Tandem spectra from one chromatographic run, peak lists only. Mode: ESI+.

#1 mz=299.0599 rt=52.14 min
141.0539   80.2%
217.9162   80.5%
229.9643   100.0%

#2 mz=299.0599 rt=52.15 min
99.0843   11.3%
169.1570   9.5%
181.0186   9.7%
199.0070   22.2%
211.2242   11.1%
239.2391   30.0%
243.2414   9.3%
253.1928   20.7%
263.2540   20.9%
268.0742   10.7%
280.2136   23.7%
281.1897   100.0%
282.1732   20.3%
283.1190   18.6%

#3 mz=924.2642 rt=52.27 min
355.1370   36.2%
429.2112   23.8%
477.7303   18.9%
478.5641   23.4%
589.5513   24.3%
668.5421   33.2%
682.5438   23.7%
843.3237   28.5%
862.1852   18.6%
864.6838   51.7%
865.9192   29.8%
889.2883   67.7%
905.9030   31.9%
906.9172   100.0%

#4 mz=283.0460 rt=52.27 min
109.1005   0.8%
129.9370   0.6%
166.9339   0.5%
171.1750   0.5%
205.9018   0.6%
249.9908   0.7%
250.0991   0.6%
256.8432   0.5%
266.0185   1.8%
267.0144   3.2%
283.0468   100.0%

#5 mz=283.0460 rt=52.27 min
155.1730   3.3%
165.1180   3.4%
169.1246   4.3%
171.2190   2.9%
177.1093   4.8%
195.0232   3.6%
209.1459   3.3%
223.1577   5.8%
225.2324   7.2%
227.1917   12.1%
239.2466   3.9%
247.2302   23.9%
265.1887   100.0%
266.0362   6.0%

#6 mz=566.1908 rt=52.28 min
149.0275   9.2%
177.0643   9.0%
253.3009   10.8%
309.3281   10.5%
311.1271   22.3%
378.3090   9.4%
467.3704   12.3%
503.4584   35.3%
505.4775   16.8%
521.4262   86.2%
534.4729   10.3%
547.5922   47.5%
548.4590   100.0%
549.4164   25.7%

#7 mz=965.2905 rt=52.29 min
283.1362   23.6%
499.5258   24.3%
515.4565   25.7%
680.3091   30.7%
705.7339   62.6%
707.7716   40.4%
782.6998   70.0%
790.6737   20.4%
807.5839   26.7%
883.9314   22.5%
905.9672   53.1%
906.7789   25.2%
947.1699   48.2%
947.8961   100.0%

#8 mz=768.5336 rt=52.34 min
184.0428   41.3%
185.0555   7.9%
186.0518   2.9%
526.4708   1.9%
527.3845   2.6%
528.4858   1.7%
585.5834   5.6%
625.5861   1.6%
626.6157   2.6%
627.6151   100.0%
628.5428   1.8%
709.6034   27.2%

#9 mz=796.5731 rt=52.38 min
183.9796   66.4%
412.2255   5.4%
487.2402   1.7%
505.2596   3.6%
510.4588   1.1%
655.5825   26.3%
673.5771   10.5%
736.7097   1.3%
737.5245   6.2%
753.5278   100.0%
754.2751   5.3%
764.6140   1.3%
778.6688   2.9%
796.5790   3.3%

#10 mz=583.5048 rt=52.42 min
201.1761   4.4%
203.2043   7.9%
267.2958   6.3%
269.2164   17.5%
277.3050   8.5%
279.2642   100.0%
285.2507   15.2%
287.3157   5.6%
425.4716   7.3%
491.5356   14.5%
509.5811   6.8%
525.5493   4.1%
565.6313   36.0%
566.4522   4.2%

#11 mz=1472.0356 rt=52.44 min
571.6103   6.1%
666.7800   5.9%
706.6687   93.3%
720.8401   13.0%
739.4943   11.5%
759.5610   6.2%
766.7474   100.0%
780.8180   17.6%
782.6119   11.3%
889.7280   14.5%
949.6840   16.3%
1187.7957   8.9%
1411.3992   8.7%
1413.2611   10.2%

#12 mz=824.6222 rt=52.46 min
184.0457   45.2%
262.0653   9.9%
639.6549   35.9%
683.7776   13.9%
761.8003   8.8%
764.6868   14.6%
765.6362   50.2%
766.6764   100.0%
767.5999   6.0%
779.7273   7.1%
782.6732   6.8%
805.9612   6.1%
806.7465   29.6%
807.6416   10.4%

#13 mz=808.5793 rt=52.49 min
184.0550   100.0%
496.3340   1.2%
623.6256   2.3%
624.5571   4.3%
625.5920   2.6%
747.6498   3.3%
748.5759   30.4%
749.5679   13.4%
750.6019   1.0%

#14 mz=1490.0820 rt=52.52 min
706.5948   29.6%
707.6593   37.2%
732.6429   89.8%
733.6714   83.3%
746.6660   16.0%
747.6003   10.9%
758.6104   74.1%
759.6693   100.0%
772.7191   22.9%
784.7318   45.3%
785.7114   46.3%
799.7046   8.2%
916.9196   10.7%
942.6012   8.7%

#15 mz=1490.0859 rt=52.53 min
706.5670   29.8%
707.4219   3.5%
732.6881   80.0%
746.6677   12.7%
758.6233   100.0%
772.7476   8.0%
784.7395   52.5%
798.5665   7.3%
915.8060   5.9%
941.7692   6.4%
968.3655   4.9%
1429.1541   3.6%
1431.2767   9.4%
1472.2211   3.6%

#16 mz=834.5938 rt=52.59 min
183.9938   100.0%
184.8115   2.3%
355.1227   2.2%
627.6410   2.0%
649.5985   18.8%
650.6318   5.1%
651.6544   2.3%
747.6904   5.7%
773.6555   3.1%
774.6077   29.0%
775.5996   12.9%
776.6202   3.5%
815.7229   1.9%
816.7423   3.3%

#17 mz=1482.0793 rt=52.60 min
716.6804   100.0%
730.5228   13.6%
734.6697   4.4%
735.7399   4.8%
746.7535   3.8%
747.7136   8.7%
748.8452   4.2%
761.7584   4.4%
762.5383   3.6%
766.6477   91.6%
780.6912   11.6%
815.6412   3.1%
899.9807   4.2%
918.9755   3.4%

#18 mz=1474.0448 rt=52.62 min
690.7379   23.4%
707.6733   35.0%
708.6908   16.3%
716.6804   82.9%
731.9553   8.9%
758.6840   100.0%
766.7904   24.9%
767.7612   58.4%
768.7992   37.1%
782.6382   12.0%
784.8126   19.2%
798.8048   7.3%
873.5442   15.5%
1415.3895   14.8%

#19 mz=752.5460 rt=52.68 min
362.2864   21.2%
363.2891   16.2%
364.2615   78.9%
365.2587   100.0%
366.2451   51.0%
387.2997   26.0%
388.3079   49.4%
389.3124   39.5%
390.2865   60.0%
391.2787   88.3%
392.2725   51.6%
583.5275   28.6%
611.5859   75.5%
734.5872   60.2%

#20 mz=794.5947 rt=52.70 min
184.0130   100.0%
185.0239   15.7%
186.0081   3.6%
508.4892   1.1%
526.4576   1.7%
527.4713   2.2%
553.4752   1.3%
611.5452   3.3%
652.7343   2.1%
653.6347   12.1%
735.5823   14.9%
776.7441   1.7%

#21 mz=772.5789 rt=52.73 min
184.0153   62.7%
386.2511   4.7%
412.2657   3.3%
507.2902   2.4%
609.6351   1.7%
631.5823   19.3%
648.5657   1.7%
649.5977   9.0%
712.6127   2.0%
713.5117   2.1%
728.6210   9.7%
729.5475   100.0%
730.2384   4.7%
754.6016   2.8%

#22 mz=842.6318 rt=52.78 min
184.0245   5.9%
655.6592   10.2%
656.7324   15.0%
657.6522   100.0%
658.5729   3.0%
701.5770   5.2%
744.7689   2.0%
781.4937   1.5%
782.5929   10.8%
783.6122   18.6%
784.6663   64.0%
785.8728   1.3%
824.6965   8.7%
825.7540   1.8%

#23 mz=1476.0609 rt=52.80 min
692.7390   75.5%
718.7498   36.1%
732.7651   17.0%
734.6350   100.0%
742.6244   90.0%
743.6353   13.8%
756.7358   15.5%
758.4773   35.4%
760.6401   13.5%
769.8445   13.8%
773.0078   13.7%
784.7941   78.8%
798.7548   15.6%
1417.3562   23.3%

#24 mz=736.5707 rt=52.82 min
184.0061   100.0%
184.9811   27.0%
185.9929   10.1%
497.4245   1.1%

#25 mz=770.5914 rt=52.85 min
184.0261   100.0%
185.0140   26.4%
186.0422   7.9%
386.3463   2.2%
505.3554   1.2%
587.6750   1.1%
629.5939   8.0%
647.6066   3.0%
710.6682   6.6%
711.5680   9.3%
727.5436   38.0%

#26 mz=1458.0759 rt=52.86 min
692.6746   100.0%
723.6140   17.4%
738.8660   9.6%
742.5977   21.8%
766.6541   97.8%
768.7697   30.2%
780.8423   20.1%
793.9650   9.7%
859.7091   9.3%
890.8318   16.2%
949.8279   10.3%
1275.9166   9.4%
1398.9960   12.7%
1413.5784   30.1%

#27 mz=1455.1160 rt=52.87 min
718.7200   7.1%
719.8839   23.2%
720.6909   87.5%
721.7418   67.4%
722.8746   5.5%
734.6709   92.0%
735.6844   100.0%
736.7700   20.7%
737.7089   6.4%
748.7147   14.5%
749.6410   19.2%
903.7947   6.8%
918.7858   11.9%
1396.2440   9.6%

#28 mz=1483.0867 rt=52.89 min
716.6964   40.0%
718.7245   77.1%
734.6442   11.3%
735.8260   14.8%
736.6968   15.2%
748.7169   22.7%
749.8436   15.8%
750.7734   28.4%
753.6730   17.6%
766.7150   56.2%
767.7136   16.7%
768.7534   100.0%
780.9172   13.6%
1425.2708   19.2%

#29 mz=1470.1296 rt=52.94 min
734.7162   60.5%
735.6545   100.0%
736.6211   54.2%
737.5667   1.7%
748.6614   8.5%
749.6366   14.4%
750.6616   7.8%
820.8170   1.2%
821.8108   1.0%
917.6722   2.8%
918.7141   6.5%
919.6954   3.8%
1411.2576   6.3%

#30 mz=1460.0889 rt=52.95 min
692.7373   33.1%
693.9325   12.9%
694.7305   17.7%
706.8156   6.0%
716.7091   9.2%
718.7007   33.0%
742.6521   50.5%
743.6139   10.9%
744.7200   19.1%
766.7487   6.6%
768.7638   100.0%
821.8051   8.4%
1400.1219   6.4%
1442.2020   8.1%

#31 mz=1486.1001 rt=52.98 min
695.7289   11.0%
718.6217   100.0%
720.6818   15.2%
749.6038   11.6%
750.8654   21.2%
754.7133   20.0%
768.7776   68.6%
769.7267   16.2%
782.8126   18.3%
934.7638   12.2%
951.8151   10.4%
1118.7004   28.6%
1119.4570   17.3%
1427.4152   36.4%

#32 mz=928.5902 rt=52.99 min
523.4851   7.1%
528.5039   8.7%
587.6827   11.4%
612.3789   8.5%
614.4323   6.9%
713.8553   8.1%
748.7679   6.4%
786.5901   11.5%
798.7814   10.6%
838.9141   9.0%
870.2213   8.5%
883.5664   17.0%
892.7098   16.0%
910.8540   100.0%

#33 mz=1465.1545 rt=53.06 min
713.7250   2.2%
731.6715   64.3%
732.8182   1.3%
734.6195   78.3%
735.6588   2.1%
745.6924   4.1%
748.6871   8.7%
837.7618   1.9%
858.6993   1.9%
914.6591   1.9%
917.0760   5.6%
917.7202   100.0%
1406.1698   2.4%

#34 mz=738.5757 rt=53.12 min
118.0493   1.2%
124.9992   4.1%
127.0033   1.3%
184.0722   100.0%
185.0758   44.5%
186.0766   48.3%
187.0799   12.0%
188.0807   2.1%

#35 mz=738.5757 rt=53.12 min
184.0563   100.0%
185.0376   53.8%
186.0370   56.0%
187.0465   15.5%
188.0177   3.6%
481.4753   1.4%
482.5294   1.0%
499.5085   1.7%
603.6621   1.4%
679.6057   21.8%
695.6095   1.9%
720.6447   1.7%

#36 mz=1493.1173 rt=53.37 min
734.6534   99.7%
735.6830   9.4%
736.6270   4.1%
748.6808   13.9%
757.7047   2.9%
758.6521   7.8%
759.6879   11.7%
760.6442   100.0%
761.3440   3.3%
773.7891   2.1%
774.6628   14.9%
917.7484   5.8%
943.7120   6.3%
1435.2434   6.4%

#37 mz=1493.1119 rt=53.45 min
698.6199   8.2%
699.5535   7.4%
734.6859   51.9%
735.6666   49.0%
748.7169   9.8%
749.7816   12.8%
756.6870   14.3%
757.6521   36.7%
758.6678   100.0%
759.6630   71.2%
772.7526   7.8%
773.7554   9.4%
918.8523   5.9%
941.8387   5.4%

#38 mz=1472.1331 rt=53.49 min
98.9837   1.6%
124.9992   4.2%
184.0723   100.0%
185.0759   22.3%
186.0767   11.5%
187.0802   1.2%
198.0880   1.9%
735.5679   1.5%
736.5706   1.6%

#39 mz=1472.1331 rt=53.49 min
734.6791   23.4%
735.6636   74.2%
736.6489   100.0%
737.6406   66.3%
738.6415   21.2%
748.7048   3.7%
749.6669   10.0%
750.6598   15.9%
751.6438   9.5%
752.7439   4.2%
918.7864   2.5%
919.8092   5.9%
920.8413   5.9%
1413.2906   6.4%

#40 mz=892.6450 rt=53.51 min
610.4811   7.4%
651.5641   10.5%
707.6659   100.0%
709.7948   6.5%
734.6915   10.9%
756.6306   22.5%
794.5428   14.3%
816.6780   7.7%
832.6788   7.1%
833.7188   12.3%
834.7545   46.9%
857.7754   8.7%
874.8038   36.1%
875.8685   19.2%

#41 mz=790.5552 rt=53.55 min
184.0015   8.1%
605.5817   100.0%
606.4665   2.4%
649.5671   14.6%
730.4944   2.1%
731.5537   17.9%
732.5482   1.1%
747.6179   7.0%
772.6909   1.5%

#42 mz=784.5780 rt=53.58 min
184.0094   100.0%
185.0306   2.6%
496.3842   1.4%
528.4566   1.2%
599.5522   2.9%
600.5624   9.0%
601.6262   4.5%
643.5851   1.6%
723.6157   7.5%
724.5597   71.9%
725.5205   34.1%
726.2902   2.3%
741.5160   3.0%
766.8195   1.3%

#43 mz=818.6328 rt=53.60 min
184.0323   11.4%
633.6976   10.3%
676.8326   3.2%
677.6620   100.0%
678.7445   1.5%
757.8345   1.0%
758.6448   7.8%
759.6057   8.0%
760.6848   14.0%
774.6680   1.9%
775.5725   1.7%
800.7821   2.5%

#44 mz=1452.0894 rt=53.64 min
692.7051   3.9%
716.6481   6.7%
717.7280   7.6%
718.6315   100.0%
719.7607   3.9%
732.7816   11.3%
734.6188   61.6%
735.6431   9.6%
748.5208   8.1%
901.7534   4.5%
917.7646   3.9%
918.7970   1.9%
1392.2612   1.8%
1393.1458   3.1%

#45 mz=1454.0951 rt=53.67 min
718.5300   24.9%
719.6820   41.0%
720.6274   85.2%
733.4875   6.6%
734.6576   100.0%
735.7158   28.6%
736.7225   10.4%
748.7530   32.9%
750.7221   4.2%
805.5099   2.9%
903.6772   5.2%
917.8362   5.8%
1394.2805   2.6%
1395.2057   3.0%

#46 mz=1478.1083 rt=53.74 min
718.6001   18.0%
734.6273   55.6%
735.6880   4.7%
742.6261   2.1%
743.7504   7.1%
744.6632   100.0%
748.6794   9.8%
758.6936   10.0%
760.6726   10.1%
762.6911   1.9%
774.7546   1.6%
917.7915   8.0%
927.7289   4.1%
1419.2501   6.3%

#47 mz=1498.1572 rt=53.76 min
98.9836   1.6%
124.9990   4.3%
184.0720   100.0%
185.0757   21.1%
186.0764   10.2%
187.0795   1.3%
198.0875   1.3%
1297.6544   1.3%

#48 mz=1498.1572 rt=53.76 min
734.6595   24.5%
735.6829   80.6%
736.6783   85.8%
737.6497   65.6%
738.6744   21.6%
750.7635   15.9%
760.7711   26.3%
761.6877   72.1%
762.6766   100.0%
763.6777   88.1%
764.7093   28.0%
775.6901   10.6%
776.7906   14.4%
1439.3000   14.0%

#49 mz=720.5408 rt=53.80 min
184.0286   43.8%
185.0637   2.2%
551.5812   32.0%
577.5983   8.7%
578.6263   14.3%
579.5912   100.0%
580.7036   1.5%
596.5840   4.0%

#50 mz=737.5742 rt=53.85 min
124.9991   3.2%
184.0721   100.0%
185.0758   34.8%
186.0765   28.3%
187.0799   3.4%

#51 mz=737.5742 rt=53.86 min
184.0072   100.0%
184.9976   42.7%
186.0000   30.7%
186.9407   4.9%
498.4830   1.1%

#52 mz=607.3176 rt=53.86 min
222.9979   23.5%
241.0297   29.9%
279.0718   83.6%
280.0771   81.7%
281.0658   29.5%
297.0670   34.1%
298.0574   34.7%
335.1562   44.1%
336.1732   72.5%
337.1674   39.3%
494.2388   59.3%
495.2353   48.5%
550.2965   65.6%
551.2952   100.0%

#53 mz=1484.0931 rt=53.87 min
724.8777   11.0%
734.7458   100.0%
735.7085   36.0%
736.5620   17.0%
748.7639   29.1%
749.7385   32.2%
750.7180   77.4%
761.9155   13.8%
763.9490   27.7%
764.6759   11.5%
905.9069   15.9%
918.0089   12.4%
933.0034   6.2%
1301.1886   8.6%

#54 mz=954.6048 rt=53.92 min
594.4268   23.2%
630.8126   84.2%
676.5885   33.8%
739.6949   23.1%
821.6212   64.7%
842.4987   27.4%
895.6720   45.9%
898.9799   26.9%
902.8805   22.4%
909.9240   24.9%
919.3940   43.7%
920.2715   28.3%
936.7252   100.0%
943.4393   32.2%

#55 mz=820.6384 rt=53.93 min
184.0184   99.9%
184.8611   5.0%
564.2762   3.1%
635.7470   5.4%
651.7074   29.4%
677.6096   4.7%
678.6853   9.5%
679.6437   100.0%
749.7217   3.4%
760.6776   4.0%
761.6163   15.7%
762.6729   40.8%
801.9829   2.9%
802.6959   8.5%

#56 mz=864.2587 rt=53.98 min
267.0395   6.9%
281.0600   14.5%
341.1064   10.8%
355.1053   94.8%
371.1132   19.2%
429.0999   20.6%
445.1322   27.0%
503.0994   33.8%
519.2498   9.4%
577.1635   18.0%
593.1786   6.1%
782.7356   8.0%
815.1547   100.0%
829.2550   28.6%

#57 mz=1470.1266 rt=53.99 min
734.6947   58.7%
735.6796   100.0%
736.6582   52.3%
748.6945   9.0%
749.6859   15.5%
750.7034   9.0%
820.8756   1.8%
821.7590   1.2%
917.7500   2.4%
918.8647   5.3%
919.7372   4.2%
1411.2399   6.2%

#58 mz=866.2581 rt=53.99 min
355.0320   48.1%
356.0471   29.0%
357.0551   42.9%
371.1334   10.7%
372.1288   7.4%
429.1196   7.1%
431.1142   13.4%
447.1479   11.5%
503.1724   10.0%
504.1960   7.5%
505.1716   17.5%
579.1885   9.9%
817.1780   100.0%
831.2767   33.0%

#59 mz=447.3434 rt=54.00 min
85.1052   16.2%
99.0789   11.8%
141.0883   70.7%
149.0136   7.0%
289.0825   100.0%
307.1737   30.1%
429.9099   1.2%
431.1467   8.8%

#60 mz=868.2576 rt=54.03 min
355.1272   17.9%
356.1186   23.4%
357.0611   31.3%
358.1529   15.7%
359.0989   10.4%
373.1751   11.5%
431.2355   7.4%
447.2715   9.4%
505.2520   13.3%
506.3151   7.3%
579.1952   8.7%
580.3055   8.3%
819.1971   100.0%
833.2115   22.9%

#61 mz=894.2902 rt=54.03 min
281.0723   22.7%
355.1297   100.0%
356.0851   40.7%
357.1045   56.9%
371.0752   24.3%
430.1033   16.8%
431.2003   18.1%
447.1467   28.1%
505.1076   24.6%
578.2108   13.4%
579.1235   17.4%
816.4427   17.7%
817.2203   70.9%
831.1577   46.8%

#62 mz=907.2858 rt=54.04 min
281.1529   39.7%
365.4365   39.3%
521.6659   39.1%
529.4658   58.4%
607.7115   51.8%
612.6981   45.3%
659.0273   39.8%
689.6074   38.9%
700.4496   53.2%
834.3668   53.4%
862.8057   46.3%
888.4724   44.2%
889.7445   100.0%
890.8228   53.3%

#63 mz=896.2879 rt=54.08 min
267.0421   16.2%
283.0609   18.9%
355.0826   40.4%
356.0862   39.1%
357.0583   87.8%
358.0610   31.1%
359.1702   33.4%
373.1795   20.1%
447.1656   17.1%
505.1975   24.4%
507.2459   26.7%
817.9379   16.8%
819.1639   100.0%
833.2942   35.9%

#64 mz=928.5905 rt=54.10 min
330.3491   11.4%
555.3913   12.4%
604.6787   16.9%
672.7836   11.6%
731.7041   11.9%
734.8716   20.7%
780.8646   12.7%
782.7352   100.0%
806.7948   13.1%
822.7747   11.3%
869.6128   17.4%
872.3949   13.4%
910.8701   70.1%
912.1675   18.7%

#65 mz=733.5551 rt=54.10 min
105.9589   4.0%
182.1372   4.6%
184.0723   100.0%
185.0757   12.5%
265.7992   4.6%
266.2838   9.0%
292.3461   4.7%
328.8658   4.7%
339.8105   4.4%
346.4126   4.7%
358.2941   4.5%

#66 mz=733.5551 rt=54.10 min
184.0415   100.0%
185.0464   19.3%
237.0790   7.2%
238.0973   2.3%
239.0389   2.9%
683.4851   7.8%
684.2751   84.3%
685.1324   2.1%
715.7628   2.6%

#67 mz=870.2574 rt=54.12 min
283.0053   14.1%
355.1496   11.3%
356.0508   22.5%
357.0456   48.7%
358.0352   28.8%
359.0346   48.3%
432.1631   12.7%
433.0963   18.4%
449.2130   18.6%
507.1446   18.1%
819.4561   11.5%
820.6581   36.2%
821.2905   100.0%
835.2170   54.0%

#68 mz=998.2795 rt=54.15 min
281.0859   14.5%
325.0668   8.5%
355.1257   23.4%
371.1519   9.2%
429.1595   36.1%
430.1180   15.6%
445.1479   7.1%
446.1638   5.2%
503.1462   21.7%
504.1942   20.6%
725.4250   7.7%
726.1211   9.5%
962.7513   16.1%
964.1592   100.0%

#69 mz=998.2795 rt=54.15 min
281.0271   21.8%
341.1327   25.0%
355.0837   35.1%
371.2091   24.7%
372.1210   5.4%
415.2438   6.1%
429.0845   64.8%
445.1241   17.1%
503.1732   78.0%
519.2643   6.5%
782.9349   5.8%
962.5438   32.9%
963.2942   100.0%
980.4724   9.9%

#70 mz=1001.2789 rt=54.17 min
281.0439   9.1%
283.1957   8.0%
341.1895   6.8%
355.2131   7.2%
356.1638   10.1%
373.1460   6.8%
429.1680   14.7%
430.1082   16.2%
431.1133   13.0%
446.2114   9.7%
504.1858   18.0%
505.1901   19.5%
965.0051   9.7%
966.2196   100.0%

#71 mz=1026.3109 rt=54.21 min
251.0394   8.8%
267.0213   5.8%
281.1173   50.4%
299.1265   4.8%
325.1230   4.4%
341.0253   29.8%
355.1439   53.2%
371.1132   42.2%
429.1292   100.0%
445.1378   30.9%
503.0817   76.1%
519.1626   6.1%
593.2719   3.9%
963.2155   38.5%

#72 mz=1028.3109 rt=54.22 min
267.0145   28.5%
281.0004   99.4%
355.2059   59.6%
356.2318   32.6%
357.1471   38.4%
371.1568   46.5%
429.1816   100.0%
430.2120   49.8%
431.1470   61.1%
445.2196   54.4%
503.1497   41.5%
504.2422   58.1%
505.1081   70.5%
965.3303   79.9%

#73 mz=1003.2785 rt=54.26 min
281.1790   15.1%
344.0356   5.6%
357.0566   6.3%
429.2004   6.8%
430.1952   10.4%
431.1658   13.0%
432.1365   10.3%
433.1378   10.5%
504.1734   6.2%
505.1593   8.7%
506.2091   19.0%
507.2162   6.3%
967.2126   12.5%
968.2683   100.0%

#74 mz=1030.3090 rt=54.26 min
281.1425   100.0%
282.1338   42.3%
341.0861   35.8%
343.0466   36.4%
344.0618   49.8%
355.1340   70.6%
357.1934   38.2%
373.2098   41.2%
429.1095   81.7%
430.0915   36.2%
431.2676   45.4%
506.3309   47.0%
966.9644   69.0%
967.5708   43.8%

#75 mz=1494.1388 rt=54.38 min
734.6792   96.2%
735.6493   84.5%
736.2598   4.1%
748.7559   16.0%
749.6846   12.4%
760.6956   100.0%
761.6700   94.4%
774.6812   15.0%
775.7050   17.1%
917.7545   4.8%
918.8014   6.1%
943.8203   7.4%
944.7493   6.7%
1436.2604   9.2%

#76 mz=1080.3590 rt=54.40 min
473.5483   74.3%
488.5600   25.3%
699.4830   24.9%
708.6334   34.5%
757.7278   43.2%
814.6610   25.7%
988.4962   34.2%
1005.8627   43.0%
1008.7451   32.8%
1020.4282   58.3%
1021.9442   35.3%
1043.9513   39.4%
1062.5328   39.7%
1064.0214   100.0%

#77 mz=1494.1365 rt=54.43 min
734.6073   95.8%
735.6429   1.9%
748.6356   13.8%
760.6295   100.0%
761.5538   3.2%
774.6166   17.8%
819.7406   1.6%
845.7465   1.2%
858.7434   1.2%
917.7274   5.0%
943.7158   8.7%
1435.2424   6.4%

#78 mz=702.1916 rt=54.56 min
163.0594   1.7%
184.0722   2.0%
237.0776   100.0%
238.0784   30.4%
239.0742   33.4%
311.0962   4.4%
312.0988   1.6%
313.0952   2.1%
343.0134   1.1%
357.0663   1.0%
361.0256   1.3%
431.0864   1.4%

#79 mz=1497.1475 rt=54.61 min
734.6310   43.7%
735.6173   94.7%
736.6254   90.9%
737.5968   34.4%
749.7061   14.3%
750.6456   12.5%
760.6752   41.5%
761.6707   92.7%
762.6622   100.0%
763.6558   45.4%
775.6628   11.6%
776.7329   12.4%
945.8392   7.8%
1438.1853   10.5%

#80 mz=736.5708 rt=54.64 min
124.9991   2.8%
184.0721   100.0%
185.0758   24.8%
186.0764   10.6%

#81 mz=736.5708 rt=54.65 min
184.0340   100.0%
185.0298   30.1%
185.9868   13.3%
479.5311   1.0%
497.4020   1.6%
498.4719   1.4%

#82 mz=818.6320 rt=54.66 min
183.9676   14.4%
185.0726   1.0%
632.7101   1.8%
633.6534   23.8%
676.6129   2.9%
677.6094   31.7%
678.4640   1.1%
758.7412   1.3%
759.6149   2.6%
760.6505   100.0%
761.5936   2.0%
774.4628   2.5%
775.6776   5.1%
800.7417   4.8%

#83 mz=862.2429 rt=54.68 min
184.0506   100.0%
267.0620   12.5%
281.1196   9.3%
341.1602   18.7%
355.1054   26.2%
371.0948   40.8%
429.1045   43.9%
445.1011   55.6%
677.6461   18.1%
760.7241   9.3%
802.7078   12.1%
803.5508   9.7%
844.0121   20.2%
844.7754   15.3%

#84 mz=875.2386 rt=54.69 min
184.1097   44.1%
292.2532   89.8%
293.2368   20.6%
689.6990   21.9%
690.7904   21.7%
691.6371   27.7%
756.6602   30.1%
814.7119   63.2%
815.7340   100.0%
816.7008   47.1%
829.8621   20.8%
839.8503   25.5%
856.6776   60.3%
857.7474   51.3%

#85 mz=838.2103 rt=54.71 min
184.0479   100.0%
185.0543   18.6%
357.1136   25.4%
371.1393   17.5%
372.1426   15.4%
373.1246   34.0%
431.1241   30.2%
432.1234   16.7%
447.1731   35.2%
448.2353   18.5%
449.2543   15.1%
652.6271   48.6%
653.6384   59.8%
756.7454   18.0%

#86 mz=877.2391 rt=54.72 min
300.0332   77.5%
478.5041   70.4%
479.3724   37.1%
504.4509   75.4%
534.3514   59.9%
560.2201   27.3%
577.6338   27.6%
757.8048   27.5%
760.7722   28.8%
783.0006   33.3%
816.6819   40.3%
817.5035   97.5%
859.0193   97.7%
860.0358   100.0%

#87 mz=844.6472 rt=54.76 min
184.0190   18.1%
504.3781   2.4%
588.3943   3.5%
658.5205   2.7%
659.6419   100.0%
703.5818   51.3%
704.2123   2.9%
784.6577   11.1%
785.6078   14.8%
786.7343   7.9%
801.4393   3.1%
808.4290   2.7%
826.7029   24.0%
827.6558   3.6%

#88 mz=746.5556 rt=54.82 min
184.0382   17.5%
184.9992   1.4%
577.6023   5.4%
603.6409   9.3%
604.7267   14.7%
605.6459   100.0%
606.6925   2.0%
703.5756   9.0%
728.6698   1.7%

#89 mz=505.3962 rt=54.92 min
282.1384   12.1%
283.1648   14.5%
343.2061   10.6%
417.1974   14.3%
445.4935   13.4%
446.4030   10.4%
447.4021   30.3%
459.4898   10.3%
460.4519   28.1%
469.4644   8.9%
487.4386   100.0%
489.4426   9.9%
496.8315   13.4%
497.6893   13.8%

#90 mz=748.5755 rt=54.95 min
184.0706   100.0%
266.2861   2.3%
364.2816   86.9%
365.0424   4.5%
385.2913   39.1%
386.2267   1.9%
605.6687   2.6%
606.5984   2.3%
607.6199   11.4%
649.6036   4.2%
650.6008   8.7%
704.6034   2.6%
705.5797   16.3%
730.5916   16.4%

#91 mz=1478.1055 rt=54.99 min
718.6671   27.7%
719.5653   19.8%
734.7692   58.6%
735.6724   44.1%
744.7534   100.0%
745.7074   94.3%
747.7382   19.9%
749.8009   21.4%
760.4524   56.2%
761.7358   39.7%
773.7870   15.2%
917.6691   23.7%
944.7017   16.7%
1287.4192   19.6%

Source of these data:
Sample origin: Mus musculus
Acquired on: LTQ Orbitrap Velos Pro
Preparation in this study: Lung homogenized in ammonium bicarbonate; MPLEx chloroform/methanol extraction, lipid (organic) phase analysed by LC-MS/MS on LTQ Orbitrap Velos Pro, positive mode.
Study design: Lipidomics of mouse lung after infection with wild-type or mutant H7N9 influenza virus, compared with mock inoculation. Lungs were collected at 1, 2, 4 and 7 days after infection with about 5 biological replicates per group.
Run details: time: 1 days; material: lung; method: lipidomics LC-MS/MS positive mode, LTQ Orbitrap Velos Pro
Dataset: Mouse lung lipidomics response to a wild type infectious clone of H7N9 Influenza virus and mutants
